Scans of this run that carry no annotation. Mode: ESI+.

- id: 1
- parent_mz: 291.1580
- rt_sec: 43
m/z | rel_int
112.112 | 100
190.061 | 25
126.012 | 15
190.072 | 15
144.065 | 12
98.074 | 11
98.066 | 8
246.093 | 7
172.074 | 7
130.060 | 7
172.059 | 5
259.150 | 5
158.104 | 4
274.169 | 4
115.021 | 4
118.050 | 4
108.061 | 4
113.120 | 4
144.074 | 4
174.073 | 4
218.098 | 4
112.048 | 3
$$$$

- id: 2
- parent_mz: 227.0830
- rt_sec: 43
m/z | rel_int
126.067 | 100
137.071 | 31
109.065 | 24
126.082 | 15
124.057 | 13
84.083 | 13
100.080 | 13
127.083 | 11
156.066 | 9
82.056 | 9
95.062 | 9
127.095 | 8
157.083 | 8
110.074 | 7
70.073 | 7
140.049 | 6
82.070 | 6
125.063 | 6
185.078 | 6
84.044 | 6
149.028 | 6
98.067 | 6
$$$$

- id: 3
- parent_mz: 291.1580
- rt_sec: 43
m/z | rel_int
112.112 | 100
190.064 | 34
115.022 | 11
112.054 | 8
144.063 | 6
130.061 | 6
246.089 | 6
126.012 | 6
130.048 | 5
88.038 | 5
113.054 | 4
220.120 | 4
274.160 | 4
170.101 | 4
114.068 | 4
140.076 | 4
113.115 | 4
158.062 | 3
83.087 | 3
173.088 | 3
160.074 | 3
170.080 | 3
$$$$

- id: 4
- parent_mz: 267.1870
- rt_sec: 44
m/z | rel_int
110.097 | 100
220.181 | 81
177.140 | 59
148.111 | 36
109.077 | 31
250.191 | 18
166.120 | 15
191.156 | 14
138.100 | 12
123.092 | 11
111.099 | 10
206.163 | 8
138.110 | 7
221.174 | 7
178.139 | 6
221.187 | 6
166.131 | 5
179.162 | 4
131.090 | 4
160.113 | 4
108.081 | 4
175.127 | 4
$$$$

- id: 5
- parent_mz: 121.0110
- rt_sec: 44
m/z | rel_int
93.045 | 100
66.034 | 21
94.046 | 3
94.053 | 2
$$$$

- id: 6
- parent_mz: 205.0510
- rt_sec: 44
m/z | rel_int
102.055 | 100
84.044 | 64
56.051 | 55
74.063 | 47
74.026 | 37
56.047 | 30
99.066 | 16
93.053 | 15
126.066 | 14
164.068 | 12
131.990 | 11
160.073 | 11
68.048 | 11
126.051 | 9
132.069 | 9
135.098 | 9
146.097 | 9
170.056 | 8
80.049 | 8
57.056 | 7
141.003 | 7
85.027 | 7
$$$$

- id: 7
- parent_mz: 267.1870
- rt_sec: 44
m/z | rel_int
220.182 | 100
110.096 | 87
177.139 | 55
148.111 | 39
109.077 | 28
166.124 | 21
250.191 | 20
123.093 | 14
191.159 | 12
221.184 | 9
138.108 | 9
191.149 | 8
124.113 | 8
179.156 | 8
138.101 | 8
111.092 | 7
206.167 | 7
136.060 | 6
160.113 | 6
238.191 | 4
111.101 | 4
136.068 | 4
$$$$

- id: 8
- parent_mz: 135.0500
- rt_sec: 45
m/z | rel_int
107.050 | 100
91.055 | 71
77.038 | 27
80.053 | 9
77.044 | 8
120.058 | 8
119.057 | 7
65.038 | 6
108.048 | 5
78.045 | 5
94.032 | 5
79.056 | 5
95.059 | 5
120.080 | 5
118.042 | 4
67.039 | 3
93.043 | 3
117.057 | 3
108.035 | 3
108.055 | 3
118.066 | 3
95.044 | 3
$$$$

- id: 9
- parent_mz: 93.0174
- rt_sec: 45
m/z | rel_int
66.037 | 100
66.031 | 51
65.028 | 29
52.023 | 18
52.017 | 17
78.024 | 14
$$$$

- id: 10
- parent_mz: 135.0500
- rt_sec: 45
m/z | rel_int
107.051 | 100
77.039 | 74
91.055 | 58
79.057 | 29
94.040 | 16
119.052 | 12
120.057 | 10
117.058 | 8
81.036 | 6
119.029 | 6
118.050 | 5
65.040 | 5
89.038 | 4
95.053 | 4
120.068 | 4
108.063 | 4
94.049 | 3
106.070 | 3
65.011 | 3
117.040 | 3
68.996 | 3
82.066 | 2
$$$$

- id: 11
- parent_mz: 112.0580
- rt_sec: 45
m/z | rel_int
94.030 | 100
82.070 | 19
68.013 | 13
70.063 | 12
76.017 | 12
68.051 | 10
96.008 | 10
78.036 | 9
55.976 | 8
85.081 | 7
84.077 | 7
75.008 | 6
82.063 | 6
82.056 | 6
77.031 | 5
83.061 | 5
$$$$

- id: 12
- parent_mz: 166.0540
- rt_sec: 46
m/z | rel_int
121.089 | 100
120.082 | 54
122.091 | 5
148.073 | 4
135.030 | 4
149.053 | 3
107.073 | 3
122.099 | 3
106.067 | 3
151.062 | 3
123.093 | 3
92.061 | 3
149.043 | 2
77.039 | 2
110.042 | 2
107.081 | 2
$$$$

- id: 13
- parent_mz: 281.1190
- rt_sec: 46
m/z | rel_int
235.144 | 100
134.060 | 99
236.148 | 10
176.070 | 10
133.065 | 10
107.049 | 9
148.076 | 7
135.064 | 4
147.044 | 4
176.078 | 4
105.068 | 2
116.050 | 2
$$$$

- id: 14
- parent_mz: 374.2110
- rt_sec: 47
m/z | rel_int
198.149 | 100
116.071 | 18
275.137 | 12
199.159 | 6
84.047 | 5
231.109 | 4
174.088 | 4
160.072 | 3
245.126 | 3
130.061 | 3
199.147 | 3
177.097 | 3
$$$$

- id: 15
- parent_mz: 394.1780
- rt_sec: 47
m/z | rel_int
244.154 | 100
376.198 | 22
226.145 | 12
245.156 | 9
262.166 | 4
358.184 | 4
226.156 | 3
112.114 | 3
214.148 | 3
$$$$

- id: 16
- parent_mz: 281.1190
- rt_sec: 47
m/z | rel_int
235.144 | 100
134.060 | 93
176.072 | 14
133.065 | 10
148.077 | 9
107.050 | 8
236.147 | 7
147.043 | 4
135.063 | 3
105.072 | 3
$$$$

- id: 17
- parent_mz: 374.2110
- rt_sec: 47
m/z | rel_int
198.149 | 100
116.070 | 18
275.136 | 14
199.150 | 6
174.087 | 6
84.045 | 4
216.089 | 3
130.059 | 3
231.111 | 3
170.080 | 3
160.070 | 3
130.067 | 2
136.077 | 2
$$$$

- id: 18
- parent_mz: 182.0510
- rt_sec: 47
m/z | rel_int
91.054 | 100
119.050 | 44
95.050 | 34
136.077 | 18
123.050 | 12
123.043 | 9
77.039 | 8
120.055 | 5
92.061 | 5
92.054 | 4
77.043 | 3
107.054 | 3
109.069 | 3
107.048 | 3
117.059 | 2
80.055 | 2
$$$$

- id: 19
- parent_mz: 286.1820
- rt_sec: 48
m/z | rel_int
112.111 | 100
112.117 | 49
87.044 | 27
104.070 | 22
100.113 | 21
98.056 | 20
116.070 | 17
116.079 | 16
229.134 | 12
98.064 | 12
145.083 | 12
140.068 | 11
70.064 | 11
269.164 | 10
86.063 | 10
113.111 | 10
140.082 | 9
136.080 | 9
185.091 | 8
152.070 | 8
87.050 | 8
100.123 | 8
$$$$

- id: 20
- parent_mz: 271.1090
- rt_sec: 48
m/z | rel_int
138.066 | 100
170.092 | 56
152.085 | 44
139.073 | 34
112.076 | 33
110.066 | 26
110.075 | 14
151.071 | 12
139.081 | 11
151.079 | 9
200.094 | 8
127.073 | 8
128.084 | 7
127.080 | 7
112.121 | 7
112.111 | 6
199.109 | 6
72.048 | 6
74.063 | 6
124.086 | 5
137.072 | 5
102.057 | 5
$$$$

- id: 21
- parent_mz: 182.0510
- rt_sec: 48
m/z | rel_int
91.055 | 100
119.049 | 30
95.049 | 23
136.077 | 16
123.044 | 15
77.038 | 9
107.050 | 6
77.043 | 4
92.055 | 3
96.050 | 2
103.055 | 2
$$$$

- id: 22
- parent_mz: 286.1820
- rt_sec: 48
m/z | rel_int
112.114 | 100
104.071 | 46
87.045 | 30
98.061 | 27
116.070 | 22
100.118 | 16
100.111 | 15
124.085 | 13
152.072 | 12
101.073 | 11
165.098 | 11
140.069 | 9
185.092 | 9
118.046 | 9
86.063 | 9
169.098 | 8
126.072 | 8
152.082 | 7
286.179 | 7
122.065 | 7
97.082 | 7
149.028 | 6
$$$$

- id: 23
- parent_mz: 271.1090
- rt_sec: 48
m/z | rel_int
138.067 | 100
170.092 | 48
152.083 | 43
110.072 | 32
112.074 | 24
139.072 | 21
128.083 | 10
199.110 | 9
153.094 | 9
112.083 | 8
151.078 | 7
68.054 | 5
112.114 | 5
127.083 | 5
113.060 | 4
137.076 | 4
151.070 | 4
100.049 | 4
111.052 | 4
102.057 | 4
93.042 | 4
113.080 | 3
$$$$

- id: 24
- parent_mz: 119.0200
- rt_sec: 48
m/z | rel_int
91.054 | 100
65.039 | 44
91.062 | 21
75.020 | 20
77.034 | 18
92.055 | 16
115.060 | 8
76.029 | 8
89.044 | 6
91.995 | 6
93.063 | 6
94.039 | 6
79.052 | 5
73.013 | 4
75.025 | 4
92.046 | 4
101.034 | 4
103.057 | 4
59.066 | 4
77.044 | 4
$$$$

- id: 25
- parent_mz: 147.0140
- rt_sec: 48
m/z | rel_int
91.054 | 100
91.060 | 24
65.040 | 15
64.928 | 10
119.047 | 10
132.087 | 8
79.000 | 7
131.051 | 7
65.034 | 6
101.037 | 6
118.038 | 6
102.045 | 5
88.041 | 5
88.981 | 5
102.034 | 5
133.054 | 4
129.035 | 4
132.056 | 4
80.050 | 3
77.042 | 3
116.061 | 3
73.977 | 3
$$$$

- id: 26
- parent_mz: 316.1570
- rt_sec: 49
m/z | rel_int
112.111 | 100
112.117 | 71
299.164 | 27
201.163 | 23
140.152 | 22
184.133 | 22
83.086 | 21
184.148 | 20
98.098 | 19
242.116 | 18
184.037 | 18
145.056 | 17
133.061 | 17
117.066 | 15
145.061 | 13
298.137 | 13
158.045 | 12
217.087 | 12
113.118 | 11
273.097 | 11
117.082 | 11
95.061 | 11
$$$$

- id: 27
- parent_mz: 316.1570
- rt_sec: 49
m/z | rel_int
112.111 | 100
133.062 | 25
145.068 | 18
113.115 | 11
99.044 | 10
140.146 | 10
83.084 | 9
202.064 | 9
84.046 | 9
95.060 | 8
184.139 | 8
100.109 | 7
183.100 | 7
181.035 | 7
156.981 | 7
193.068 | 7
299.164 | 7
132.109 | 6
116.033 | 6
158.044 | 6
117.062 | 6
217.078 | 6
$$$$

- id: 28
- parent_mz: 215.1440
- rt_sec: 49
m/z | rel_int
112.113 | 100
116.070 | 38
83.084 | 11
83.089 | 11
198.155 | 9
87.046 | 8
113.114 | 7
84.045 | 4
117.070 | 4
72.081 | 4
198.165 | 3
114.071 | 2
70.067 | 2
55.055 | 2
$$$$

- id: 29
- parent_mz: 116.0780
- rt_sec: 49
m/z | rel_int
79.054 | 100
81.073 | 42
81.068 | 25
77.043 | 24
77.037 | 20
98.097 | 15
80.060 | 6
66.047 | 6
90.032 | 5
82.076 | 5
80.055 | 5
87.017 | 5
89.038 | 5
$$$$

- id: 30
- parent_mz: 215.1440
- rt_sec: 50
m/z | rel_int
112.113 | 100
116.071 | 47
83.086 | 23
198.150 | 19
87.043 | 6
113.113 | 4
107.089 | 4
133.099 | 3
55.055 | 3
72.080 | 3
117.074 | 3
101.070 | 3
55.018 | 2
100.121 | 2
87.051 | 2
123.104 | 2
$$$$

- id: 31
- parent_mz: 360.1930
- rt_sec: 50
m/z | rel_int
184.134 | 100
261.121 | 18
177.100 | 17
160.071 | 10
118.052 | 8
102.054 | 7
185.146 | 6
254.125 | 5
130.058 | 5
102.060 | 5
84.044 | 5
254.110 | 4
178.112 | 4
237.093 | 3
269.135 | 3
235.072 | 3
112.113 | 3
201.088 | 3
140.069 | 3
185.132 | 2
76.050 | 2
219.102 | 2
$$$$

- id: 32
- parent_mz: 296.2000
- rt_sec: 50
m/z | rel_int
278.223 | 100
124.076 | 25
279.230 | 13
181.133 | 10
136.077 | 6
167.118 | 6
206.065 | 5
112.112 | 5
235.195 | 5
58.066 | 5
124.069 | 5
167.126 | 4
100.080 | 3
140.927 | 3
161.007 | 3
134.069 | 3
279.215 | 3
116.070 | 3
195.011 | 3
225.101 | 3
164.070 | 3
162.135 | 3
$$$$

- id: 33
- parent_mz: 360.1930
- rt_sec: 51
m/z | rel_int
184.133 | 100
102.056 | 24
160.074 | 22
261.119 | 18
177.096 | 9
130.064 | 9
118.053 | 7
254.115 | 6
237.091 | 6
185.135 | 6
177.105 | 5
84.044 | 5
254.128 | 4
84.049 | 4
231.111 | 4
262.126 | 4
269.122 | 3
184.061 | 3
235.078 | 3
156.068 | 3
216.095 | 2
209.100 | 2
$$$$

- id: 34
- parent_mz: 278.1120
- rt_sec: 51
m/z | rel_int
201.047 | 100
118.050 | 13
160.074 | 12
130.061 | 9
124.076 | 7
143.035 | 4
112.052 | 3
102.057 | 3
156.066 | 3
173.051 | 2
$$$$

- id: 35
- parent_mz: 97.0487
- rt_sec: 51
m/z | rel_int
70.067 | 100
70.061 | 61
66.046 | 13
71.068 | 10
81.047 | 9
82.064 | 9
53.041 | 8
95.061 | 8
$$$$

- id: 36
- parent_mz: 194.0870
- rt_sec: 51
m/z | rel_int
107.050 | 100
135.044 | 81
135.052 | 24
108.055 | 12
77.039 | 8
148.116 | 5
136.042 | 3
136.055 | 2
$$$$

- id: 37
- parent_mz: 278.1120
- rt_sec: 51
m/z | rel_int
201.048 | 100
160.073 | 17
130.064 | 10
118.048 | 8
112.052 | 5
124.076 | 5
102.054 | 4
130.056 | 4
183.079 | 4
76.047 | 3
242.135 | 3
202.071 | 2
242.151 | 2
261.126 | 2
76.052 | 2
156.070 | 2
84.045 | 2
119.051 | 2
130.047 | 2
$$$$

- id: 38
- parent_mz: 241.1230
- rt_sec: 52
m/z | rel_int
196.099 | 100
130.096 | 79
112.089 | 67
128.108 | 58
84.083 | 45
130.104 | 34
112.112 | 32
122.099 | 30
144.108 | 24
165.078 | 23
213.160 | 22
84.078 | 20
70.063 | 18
113.094 | 15
123.081 | 15
81.038 | 14
98.095 | 14
197.093 | 14
83.061 | 14
88.082 | 13
120.060 | 13
70.073 | 12
$$$$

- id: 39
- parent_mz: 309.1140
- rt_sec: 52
m/z | rel_int
145.060 | 100
166.092 | 29
128.035 | 23
117.066 | 17
146.059 | 10
100.037 | 9
112.112 | 7
219.157 | 7
99.055 | 7
170.102 | 7
183.125 | 6
203.057 | 6
166.105 | 6
160.071 | 6
116.083 | 6
139.093 | 6
100.045 | 6
95.062 | 6
100.064 | 5
86.023 | 5
86.018 | 5
138.998 | 5
$$$$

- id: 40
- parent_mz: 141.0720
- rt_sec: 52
m/z | rel_int
97.078 | 100
95.059 | 30
109.075 | 23
70.064 | 16
110.094 | 15
98.080 | 13
123.098 | 10
110.083 | 9
111.073 | 8
95.069 | 7
81.046 | 6
66.032 | 6
79.053 | 5
83.053 | 5
94.059 | 5
99.953 | 5
109.038 | 5
68.050 | 5
82.063 | 5
$$$$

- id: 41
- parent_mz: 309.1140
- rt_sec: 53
m/z | rel_int
145.062 | 100
117.067 | 35
128.034 | 34
166.097 | 22
100.040 | 20
87.060 | 17
84.042 | 16
146.062 | 15
86.022 | 15
99.056 | 15
166.105 | 9
160.073 | 9
170.081 | 9
116.082 | 9
128.043 | 7
164.090 | 7
181.094 | 7
125.079 | 7
198.115 | 7
181.060 | 6
124.091 | 6
158.079 | 6
$$$$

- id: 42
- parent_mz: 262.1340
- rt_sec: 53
m/z | rel_int
244.155 | 100
144.066 | 19
97.029 | 17
226.145 | 10
162.076 | 9
245.156 | 9
112.113 | 7
96.045 | 7
115.038 | 6
127.039 | 6
245.165 | 3
115.047 | 3
126.056 | 2
$$$$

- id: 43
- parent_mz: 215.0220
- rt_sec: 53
m/z | rel_int
112.112 | 100
116.072 | 41
72.079 | 27
96.056 | 25
83.087 | 24
96.049 | 21
113.116 | 19
81.072 | 15
114.067 | 15
135.082 | 14
84.050 | 13
72.083 | 12
93.066 | 11
198.063 | 10
79.054 | 9
70.035 | 9
114.054 | 9
84.091 | 9
117.072 | 8
198.078 | 7
83.064 | 7
79.027 | 7
$$$$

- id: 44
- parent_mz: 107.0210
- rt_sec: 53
m/z | rel_int
77.040 | 100
79.054 | 13
71.985 | 6
93.059 | 6
50.016 | 5
79.060 | 5
89.041 | 4
78.044 | 3
51.028 | 3
51.024 | 3
$$$$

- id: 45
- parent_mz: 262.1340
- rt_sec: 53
m/z | rel_int
244.154 | 100
144.066 | 23
97.029 | 19
162.077 | 10
112.112 | 9
226.145 | 9
245.158 | 9
115.040 | 8
96.044 | 6
127.040 | 6
83.087 | 3
$$$$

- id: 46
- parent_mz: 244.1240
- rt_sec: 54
m/z | rel_int
97.029 | 100
144.066 | 48
97.035 | 26
112.113 | 25
115.039 | 23
127.039 | 22
162.077 | 18
126.055 | 16
96.043 | 16
83.086 | 15
84.045 | 14
72.047 | 13
226.141 | 11
69.034 | 8
73.035 | 8
162.087 | 8
162.069 | 8
85.028 | 7
69.040 | 7
226.158 | 6
96.050 | 5
124.078 | 5
$$$$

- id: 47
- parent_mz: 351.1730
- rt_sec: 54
m/z | rel_int
168.078 | 100
124.089 | 42
140.145 | 22
95.059 | 20
208.106 | 19
164.116 | 15
112.115 | 12
112.109 | 11
208.118 | 11
95.066 | 7
135.092 | 7
169.078 | 7
140.011 | 6
107.065 | 6
251.147 | 5
123.082 | 5
251.175 | 4
184.135 | 4
233.138 | 4
207.163 | 3
280.163 | 3
136.093 | 3
$$$$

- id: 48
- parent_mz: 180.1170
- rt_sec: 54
m/z | rel_int
81.045 | 100
135.096 | 31
81.055 | 21
135.104 | 20
120.079 | 20
133.084 | 17
163.085 | 16
110.065 | 15
136.041 | 13
136.070 | 12
107.074 | 10
162.091 | 10
134.100 | 9
135.030 | 9
135.112 | 9
106.063 | 9
108.079 | 8
95.058 | 8
100.117 | 7
107.060 | 6
83.088 | 6
112.994 | 6
$$$$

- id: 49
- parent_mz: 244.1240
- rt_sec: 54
m/z | rel_int
97.029 | 100
144.063 | 41
112.115 | 34
127.041 | 20
162.077 | 19
115.040 | 18
226.146 | 14
96.044 | 14
144.075 | 13
98.032 | 11
69.033 | 11
83.089 | 10
55.054 | 10
83.083 | 9
84.045 | 8
114.062 | 8
96.051 | 6
126.053 | 5
110.102 | 5
85.032 | 5
81.072 | 5
140.115 | 4
$$$$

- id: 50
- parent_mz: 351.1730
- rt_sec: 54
m/z | rel_int
168.078 | 100
124.088 | 40
112.112 | 22
208.105 | 19
208.117 | 16
140.144 | 15
95.060 | 15
135.093 | 15
124.082 | 14
164.116 | 12
184.137 | 10
164.124 | 10
138.130 | 6
118.050 | 5
196.110 | 5
169.077 | 5
209.114 | 5
169.091 | 5
326.202 | 4
112.122 | 4
191.968 | 4
107.062 | 4
$$$$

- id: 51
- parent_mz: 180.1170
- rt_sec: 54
m/z | rel_int
81.043 | 100
135.106 | 66
120.088 | 45
81.048 | 38
135.099 | 24
91.056 | 22
106.054 | 20
135.028 | 19
106.068 | 18
120.079 | 17
83.061 | 16
121.091 | 15
163.053 | 15
79.050 | 14
134.096 | 14
110.039 | 12
162.087 | 12
57.062 | 11
121.033 | 10
107.082 | 10
79.059 | 10
108.053 | 8
$$$$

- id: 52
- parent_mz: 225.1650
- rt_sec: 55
m/z | rel_int
112.113 | 100
126.089 | 15
97.069 | 11
114.093 | 10
83.087 | 6
97.061 | 5
208.067 | 5
145.090 | 4
113.113 | 4
125.073 | 3
85.028 | 3
108.095 | 3
159.018 | 3
97.028 | 3
136.073 | 3
97.086 | 3
126.065 | 2
107.089 | 2
77.038 | 2
111.046 | 2
166.010 | 2
127.055 | 2
$$$$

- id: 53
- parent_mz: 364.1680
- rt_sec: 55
m/z | rel_int
214.144 | 100
346.188 | 24
232.166 | 17
132.066 | 10
215.148 | 6
280.145 | 4
215.141 | 4
182.090 | 4
114.092 | 3
161.082 | 3
154.970 | 3
152.057 | 3
347.192 | 3
73.029 | 3
196.134 | 3
120.081 | 2
217.026 | 2
246.101 | 2
113.995 | 2
133.073 | 2
144.088 | 2
182.105 | 2
$$$$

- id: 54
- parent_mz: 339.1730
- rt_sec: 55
m/z | rel_int
110.072 | 100
156.077 | 73
162.061 | 22
196.108 | 21
150.104 | 21
162.052 | 17
140.145 | 16
134.060 | 16
322.154 | 12
112.114 | 11
196.118 | 11
278.119 | 10
184.132 | 7
140.083 | 7
135.002 | 7
169.062 | 7
139.070 | 6
249.123 | 6
192.025 | 6
121.027 | 5
155.082 | 5
184.085 | 5
$$$$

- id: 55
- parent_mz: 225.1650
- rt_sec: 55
m/z | rel_int
112.111 | 100
112.118 | 53
97.070 | 24
126.092 | 21
113.116 | 14
83.085 | 13
113.124 | 12
126.100 | 10
108.059 | 7
109.048 | 6
82.031 | 6
126.073 | 5
97.061 | 4
83.091 | 4
136.122 | 4
109.067 | 4
143.133 | 4
139.988 | 4
127.089 | 4
100.083 | 4
114.091 | 3
127.101 | 3
$$$$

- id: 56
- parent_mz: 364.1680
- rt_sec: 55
m/z | rel_int
214.145 | 100
346.188 | 17
132.067 | 15
215.163 | 8
215.142 | 7
232.156 | 5
73.030 | 3
156.066 | 3
182.095 | 3
347.182 | 2
172.027 | 2
197.070 | 2
232.169 | 2
$$$$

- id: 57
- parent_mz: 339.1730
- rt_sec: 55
m/z | rel_int
156.077 | 100
110.072 | 97
156.084 | 33
112.111 | 29
112.118 | 28
196.110 | 27
150.103 | 25
265.163 | 20
162.063 | 18
140.143 | 18
157.084 | 16
229.144 | 15
134.068 | 14
162.052 | 14
182.095 | 13
110.083 | 12
134.062 | 12
68.052 | 12
140.088 | 10
70.067 | 10
83.083 | 8
221.113 | 8
$$$$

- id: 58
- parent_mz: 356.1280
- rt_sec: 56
m/z | rel_int
255.111 | 100
237.100 | 41
209.108 | 34
203.091 | 33
238.106 | 32
175.098 | 26
263.114 | 21
219.098 | 19
109.061 | 16
256.122 | 15
176.082 | 14
197.092 | 13
221.105 | 13
112.114 | 13
193.105 | 11
192.100 | 10
277.091 | 10
151.065 | 10
96.081 | 9
191.095 | 8
204.088 | 8
112.086 | 8
$$$$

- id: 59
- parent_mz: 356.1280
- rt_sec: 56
m/z | rel_int
255.109 | 100
209.103 | 49
237.101 | 39
151.087 | 27
175.098 | 25
203.094 | 23
191.094 | 17
175.121 | 16
209.095 | 15
256.110 | 13
152.067 | 13
219.089 | 12
151.060 | 12
179.085 | 12
204.084 | 12
176.085 | 11
197.089 | 10
238.112 | 10
203.081 | 10
193.112 | 10
163.071 | 10
128.074 | 9
$$$$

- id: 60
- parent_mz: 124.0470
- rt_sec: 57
m/z | rel_int
80.050 | 100
94.067 | 32
81.059 | 32
77.038 | 16
95.067 | 12
106.067 | 12
108.043 | 11
122.066 | 10
95.061 | 8
81.034 | 7
109.048 | 7
79.056 | 5
82.070 | 5
95.077 | 5
97.066 | 4
109.058 | 4
107.062 | 4
53.040 | 4
78.029 | 4
107.071 | 4
106.076 | 4
108.070 | 4
$$$$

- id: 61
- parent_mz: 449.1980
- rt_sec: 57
m/z | rel_int
126.055 | 100
133.061 | 84
246.150 | 42
204.085 | 36
229.125 | 35
204.095 | 27
246.138 | 24
229.113 | 22
86.098 | 21
138.058 | 21
216.100 | 19
185.096 | 15
84.044 | 14
230.126 | 13
177.104 | 11
242.154 | 10
187.083 | 9
186.080 | 9
287.140 | 9
312.028 | 8
332.047 | 8
125.071 | 8
$$$$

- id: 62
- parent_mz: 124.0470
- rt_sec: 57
m/z | rel_int
80.051 | 100
81.056 | 65
94.068 | 53
96.084 | 27
94.062 | 22
108.046 | 20
79.054 | 19
78.038 | 16
81.063 | 15
77.040 | 13
109.051 | 13
95.061 | 11
94.079 | 8
107.067 | 7
122.063 | 7
77.030 | 6
77.037 | 6
95.074 | 6
82.059 | 6
106.059 | 6
109.059 | 6
106.063 | 5
$$$$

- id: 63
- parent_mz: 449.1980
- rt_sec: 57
m/z | rel_int
126.056 | 100
246.148 | 37
133.059 | 31
229.119 | 20
204.092 | 20
133.069 | 19
138.054 | 17
204.081 | 14
186.079 | 13
84.045 | 10
167.083 | 10
230.121 | 8
86.096 | 8
205.089 | 8
127.058 | 6
203.107 | 6
125.074 | 6
329.181 | 5
149.076 | 5
112.113 | 5
329.197 | 5
134.060 | 5
$$$$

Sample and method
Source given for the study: cover crops
Preparation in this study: Root exudates analyzed by UPLC coupled to Xevo G2-XS Q-TOF mass spectrometer in fast DDA mode.
Sample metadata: material: root exudate
Data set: CoverCrop RootExudates LCMS/MS DDA
Repository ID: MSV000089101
